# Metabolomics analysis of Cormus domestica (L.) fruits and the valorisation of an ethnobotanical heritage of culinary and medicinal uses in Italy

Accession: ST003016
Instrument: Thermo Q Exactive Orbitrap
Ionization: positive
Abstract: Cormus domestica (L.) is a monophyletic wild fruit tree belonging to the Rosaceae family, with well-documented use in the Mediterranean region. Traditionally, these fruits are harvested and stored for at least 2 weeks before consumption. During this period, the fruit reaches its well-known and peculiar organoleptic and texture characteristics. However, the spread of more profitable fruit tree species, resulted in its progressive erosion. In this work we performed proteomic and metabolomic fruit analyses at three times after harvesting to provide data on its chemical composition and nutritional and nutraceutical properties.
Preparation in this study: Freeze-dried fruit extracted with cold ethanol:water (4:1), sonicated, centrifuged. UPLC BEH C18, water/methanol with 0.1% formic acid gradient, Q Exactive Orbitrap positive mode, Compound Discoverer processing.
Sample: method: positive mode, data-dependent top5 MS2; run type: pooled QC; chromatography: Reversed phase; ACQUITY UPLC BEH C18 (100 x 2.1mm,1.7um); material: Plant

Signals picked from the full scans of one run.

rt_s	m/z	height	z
788	288.8791	9.9e5	-
788	324.2166	7.3e5	-
788	205.0859	7.2e5	-
788	116.9479	6.0e5	-
788	171.9586	5.7e5	-
789	130.9875	6.3e6	-
789	617.5110	6.1e6	1
789	143.9588	4.8e6	-
789	155.0291	4.5e6	-
789	127.0344	4.0e6	-
789	286.8825	1.9e6	-
789	145.9542	1.9e6	-
789	259.0662	1.8e6	-
789	318.9086	1.8e6	-
789	186.9942	1.3e6	-
789	409.2709	1.2e6	-
789	300.8691	1.2e6	-
789	160.9897	1.1e6	-
789	192.9794	1.0e6	-
789	119.9821	8.8e5	-
789	116.9915	8.7e5	-
789	290.8782	8.2e5	-
789	182.9021	8.0e5	-
789	167.9879	7.9e5	-
789	921.7292	7.8e5	-
789	99.9604	6.9e5	-
789	178.9784	6.9e5	-
789	213.1092	5.8e5	-
789	283.9063	5.6e5	-
790	633.4850	2.1e6	-
790	429.2397	2.0e6	-
790	121.0437	1.1e6	-
790	186.9812	9.5e5	-
790	905.7554	8.0e5	-
790	170.0962	5.9e5	-
790	123.0031	5.8e5	-
790	217.1432	5.6e5	-
790	205.0049	3.8e6	-
790	167.0493	3.3e6	-
790	135.0230	2.5e6	-
790	209.0003	1.7e6	-
790	146.9485	1.4e6	-
790	174.9677	1.2e6	-
790	320.9053	1.0e6	-
790	201.0061	9.7e5	-
790	288.9558	7.0e5	-
790	111.0204	6.6e5	-
791	149.0024	5.6e6	-
791	181.0286	4.4e6	-
791	102.0993	2.0e6	-
791	219.0263	1.7e6	-
792	76.0473	6.2e5	-
793	292.9076	1.2e6	-
793	318.8711	1.1e6	-
793	294.9044	1.0e6	-
793	320.8689	9.6e5	-
793	152.0084	8.5e5	-
793	197.0104	7.7e5	-
793	322.8665	6.3e5	-
794	132.9204	1.4e6	-
794	172.9880	1.2e6	-
794	370.9235	1.1e6	-
794	173.9471	9.5e5	-
794	235.0098	9.2e5	-
794	196.9728	7.9e5	-
794	316.8739	7.0e5	-
795	162.9497	5.8e6	1
795	216.9992	5.3e6	-
795	249.0255	2.5e6	-
795	166.9454	2.0e6	-
795	130.9235	1.8e6	-
795	214.9893	1.6e6	-
795	166.0020	1.3e6	-
795	156.9540	1.2e6	-
795	171.9499	1.0e6	-
795	194.9753	8.9e5	-
795	138.9832	7.8e5	-
795	168.9424	7.4e5	-
795	238.9560	7.3e5	-
795	143.0332	6.2e5	-
796	154.9554	2.5e6	-
796	161.9502	1.2e6	-
796	154.9762	1.2e6	-
797	141.9510	6.2e6	-
797	96.9533	3.9e6	-
797	269.9106	3.6e6	-
797	143.9986	2.9e6	-
797	103.9554	2.7e6	-
797	127.9846	1.9e6	-
797	182.9775	1.8e6	-
797	271.9087	1.7e6	-
797	130.9628	1.6e6	-
797	312.9227	1.5e6	-
797	293.8771	1.4e6	-
797	310.9245	1.4e6	-
797	295.8747	1.4e6	-
797	105.9536	1.3e6	-
797	325.9034	1.2e6	-
797	176.0246	1.2e6	-
797	327.9006	1.0e6	-
797	297.8726	8.9e5	-
797	247.8799	8.5e5	-
797	266.9247	7.9e5	-
797	237.8843	7.9e5	-
797	146.9739	7.5e5	-
797	301.9369	6.6e5	-
797	161.9140	6.5e5	-
797	280.8965	6.0e5	-
797	156.9744	6.0e5	-
798	112.9657	5.7e6	-
798	180.9792	3.8e6	-
798	153.0336	3.1e6	-
798	148.9531	3.1e6	-
798	114.9639	2.6e6	-
798	160.0054	2.3e6	-
798	165.9847	1.1e6	-
798	244.8783	9.1e5	-
798	190.0038	7.8e5	-
798	88.9682	7.6e5	-
798	122.9612	7.0e5	-
798	100.9317	6.8e5	-
798	199.9738	6.6e5	-
798	224.9141	6.5e5	-
798	298.9071	6.0e5	-
798	252.9091	5.8e5	-
798	249.8782	5.7e5	-
798	278.8985	5.7e5	-
798	107.0282	5.6e5	-
799	157.9777	2.0e6	-
799	167.0312	7.2e5	-
799	162.9888	2.7e6	-
799	140.0680	2.5e6	-
799	280.9953	1.7e6	-
799	287.9899	1.4e6	-
799	156.0419	1.2e6	-
799	289.9877	7.3e5	-
799	262.9848	5.9e5	-
800	157.9633	2.1e6	-
800	165.9877	1.7e6	-
800	159.9616	9.2e5	-
802	182.0234	1.3e6	1
802	149.9972	1.1e6	-
803	86.9525	7.1e5	-
803	127.9791	5.1e6	-
803	198.0970	3.4e6	-
803	115.0388	2.2e6	-
803	175.9883	1.8e6	-
803	201.0757	5.7e5	-
804	119.9867	9.3e5	-
805	168.0078	6.7e5	-
806	284.9998	6.6e5	-
807	164.9770	6.4e5	-
807	194.0074	5.8e5	-
807	172.0324	1.8e6	-
807	191.9718	1.4e6	-
807	174.0320	7.2e5	-
807	164.9802	6.8e5	-
808	145.9897	1.5e6	-
810	171.0333	2.0e6	-
810	161.9811	1.5e6	-
810	174.0285	1.4e6	1
811	175.0254	1.4e6	-
811	178.9635	7.2e5	-
811	143.0337	2.2e6	-
813	104.9633	5.7e6	-
818	184.9887	9.4e5	-
824	90.9765	1.6e6	-
824	304.2997	5.7e5	-
830	143.0338	2.4e6	1
830	269.2474	7.5e5	-
833	271.2630	1.6e6	-
833	299.2944	1.1e6	-
833	297.2787	7.6e5	-
841	116.9858	3.8e6	-
848	102.9702	4.1e6	-
851	143.0338	2.3e6	-
853	102.9702	4.4e6	-
856	130.9817	9.4e5	-
857	123.9643	3.7e6	-
857	120.9807	2.1e6	-
857	118.9425	1.9e6	-
857	136.9531	1.8e6	-
857	126.9367	1.5e6	-
857	146.9441	9.8e5	-
857	105.9628	8.6e5	-
857	128.9336	8.0e5	-
857	148.9430	6.5e5	-
858	148.9757	1.2e6	-
861	143.0338	2.0e6	-
864	167.9633	3.3e6	-
864	153.9484	3.2e6	-
864	148.9532	2.3e6	-
864	150.9514	1.1e6	-
864	166.9637	8.7e5	-
864	189.9797	7.7e5	-
864	107.9598	5.9e5	-
879	125.9861	2.1e6	-
884	125.9862	2.1e6	-
891	116.9858	4.0e6	-
